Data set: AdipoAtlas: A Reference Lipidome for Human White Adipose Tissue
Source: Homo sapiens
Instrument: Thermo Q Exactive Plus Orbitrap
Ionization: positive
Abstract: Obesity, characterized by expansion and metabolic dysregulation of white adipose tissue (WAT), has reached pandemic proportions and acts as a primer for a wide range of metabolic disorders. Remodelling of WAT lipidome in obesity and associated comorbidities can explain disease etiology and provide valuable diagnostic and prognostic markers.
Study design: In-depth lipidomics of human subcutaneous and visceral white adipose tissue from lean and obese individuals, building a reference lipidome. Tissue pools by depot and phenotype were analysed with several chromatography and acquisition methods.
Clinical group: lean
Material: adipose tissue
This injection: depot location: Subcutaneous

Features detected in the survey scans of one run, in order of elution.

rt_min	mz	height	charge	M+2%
52.50	144.982	7.3e7	-	-
52.50	105.954	7.8e6	-	-
52.52	121.966	4.5e6	-	-
52.53	103.956	1.8e7	-	-
52.53	145.986	3.2e6	-	-
52.54	131.962	2.0e6	-	-
52.55	103.132	1.3e7	-	-
52.55	121.967	3.7e6	-	-
52.58	144.982	7.0e7	-	-
52.58	103.956	1.7e7	-	-
52.58	103.132	1.4e7	-	-
52.58	123.965	2.1e6	-	-
52.61	103.956	1.5e7	1	49
52.62	144.982	7.0e7	-	-
52.64	131.962	1.9e6	-	-
52.64	199.189	1.7e6	-	-
52.65	158.027	1.8e7	1	-
52.65	214.085	1.7e6	-	-
52.66	215.089	1.7e6	-	-
52.69	103.956	1.6e7	-	-
52.69	105.954	7.3e6	-	-
52.70	144.982	6.7e7	-	-
52.70	103.132	1.3e7	-	-
52.70	131.962	2.0e6	-	-
52.71	146.980	3.2e7	-	-
52.71	118.065	2.0e6	-	-
52.72	158.027	1.7e7	1	5
52.74	131.962	1.9e6	-	-
52.74	214.085	1.6e6	-	-
52.75	103.956	1.6e7	-	-
52.75	164.013	3.7e6	-	-
52.76	121.966	4.2e6	-	-
52.76	145.986	3.3e6	-	-
52.76	118.087	3.0e6	-	-
52.78	103.132	1.4e7	-	-
52.78	123.965	1.9e6	-	-
52.78	131.962	1.8e6	1	-
52.80	103.956	1.5e7	1	47
52.81	216.086	1.0e7	-	-
52.83	118.065	2.0e6	-	-
52.84	103.956	1.6e7	-	-
52.84	131.962	2.0e6	-	-
52.85	105.954	6.9e6	-	-
52.85	164.013	3.6e6	-	-
52.87	158.027	1.8e7	1	-
52.87	141.001	5.8e6	-	-
52.88	105.954	7.1e6	-	-
52.88	214.095	1.6e6	-	-
52.90	144.982	6.7e7	1	-
52.90	103.132	1.4e7	-	-
52.91	123.965	2.0e6	-	-
52.92	121.966	3.9e6	-	-
52.94	146.980	3.0e7	1	-
52.94	158.027	1.8e7	-	-
52.94	103.956	1.6e7	-	-
52.94	216.086	1.0e7	-	-
52.94	105.954	7.0e6	-	-
52.94	141.001	6.1e6	-	-
52.97	214.084	1.8e6	-	-
52.98	118.087	3.1e6	-	-
52.98	123.965	1.8e6	1	-
52.98	215.089	1.6e6	-	-
53.00	103.956	1.4e7	-	-
53.01	103.132	1.4e7	-	-
53.03	158.027	1.8e7	-	-
53.03	103.956	1.6e7	1	43
53.03	216.086	1.0e7	-	-
53.03	141.000	5.7e6	-	-
53.03	123.965	1.8e6	-	-
53.04	215.089	1.7e6	-	-
53.05	144.982	6.3e7	-	-
53.06	146.980	2.8e7	-	-
53.06	103.132	1.4e7	-	-
53.07	144.982	6.2e7	-	-
53.08	166.011	1.6e6	-	-
53.09	158.027	1.7e7	-	-
53.09	123.965	1.8e6	-	-
53.13	164.013	3.8e6	-	-
53.13	144.982	6.2e7	-	-
53.13	118.087	2.8e6	-	-
53.15	123.965	1.8e6	-	-
53.16	215.089	1.8e6	-	-
53.18	118.065	2.0e6	-	-
53.19	158.027	1.9e7	1	-
53.19	103.956	1.5e7	-	-
53.19	216.086	1.0e7	-	-
53.19	105.954	7.1e6	-	-
53.19	141.000	6.2e6	-	-
53.20	146.980	2.8e7	-	-
53.22	145.986	2.6e6	-	-
53.25	103.956	1.5e7	-	-
53.26	158.027	1.8e7	-	-
53.27	146.980	2.7e7	-	-
53.31	103.132	1.4e7	-	-
53.32	199.189	1.8e6	-	-
53.32	215.089	1.7e6	-	-
53.35	158.027	1.7e7	-	-
53.35	131.962	1.8e6	1	-
53.35	214.084	1.7e6	-	-
53.36	103.956	1.4e7	-	-
53.37	121.966	3.5e6	-	-
53.38	144.982	5.9e7	-	-
53.38	103.956	1.4e7	-	-
53.38	118.087	3.0e6	-	-
53.42	105.954	6.0e6	-	-
53.43	118.087	3.1e6	-	-
53.44	215.089	1.7e6	-	-
53.45	103.956	1.3e7	-	-
53.49	146.980	2.5e7	-	-
53.50	144.982	5.7e7	-	-
53.50	131.962	1.6e6	1	-
53.51	123.965	1.8e6	-	-
53.52	105.954	6.3e6	-	-
53.53	158.027	1.8e7	1	5
53.53	198.185	1.2e7	-	-
53.54	118.065	2.0e6	-	-
53.56	100.076	3.8e6	-	-
53.58	123.965	1.6e6	-	-
53.58	144.982	5.4e7	1	47
53.61	121.967	2.8e6	-	-
53.63	105.954	6.3e6	-	-
53.64	103.956	1.3e7	-	-
53.64	103.132	1.4e7	-	-
53.65	146.980	2.4e7	-	-
53.66	105.954	5.6e6	-	-
53.66	215.089	1.7e6	-	-
53.67	103.956	1.3e7	-	-
53.68	144.982	5.6e7	-	-
53.68	146.980	2.5e7	-	-
53.68	118.065	2.0e6	-	-
53.70	103.956	1.2e7	-	-
53.71	158.027	1.9e7	-	-
53.71	216.085	1.1e7	-	-
53.71	105.954	6.1e6	-	-
53.71	121.966	3.4e6	-	-
53.71	123.965	1.6e6	-	-
53.72	214.084	1.6e6	-	-
53.73	164.013	3.0e6	-	-
53.77	144.982	5.1e7	-	-
53.77	103.132	1.4e7	-	-
53.77	118.087	3.2e6	-	-
53.80	216.085	1.0e7	-	-
53.82	214.084	1.7e6	-	-
53.83	100.076	3.9e6	-	-
53.84	145.986	2.3e6	-	-
53.85	158.027	2.0e7	1	5
53.85	141.000	6.3e6	-	-
53.85	105.954	6.1e6	-	-
53.86	214.085	1.6e6	-	-
53.88	146.980	2.4e7	-	-
53.89	103.956	1.3e7	-	-
53.89	118.087	2.9e6	-	-
53.91	118.065	2.1e6	-	-
53.93	145.986	2.5e6	-	-
53.94	123.965	1.7e6	-	-
53.95	158.027	1.8e7	-	-
53.95	105.954	5.8e6	-	-
53.96	103.132	1.4e7	-	-
53.99	141.000	5.4e6	-	-
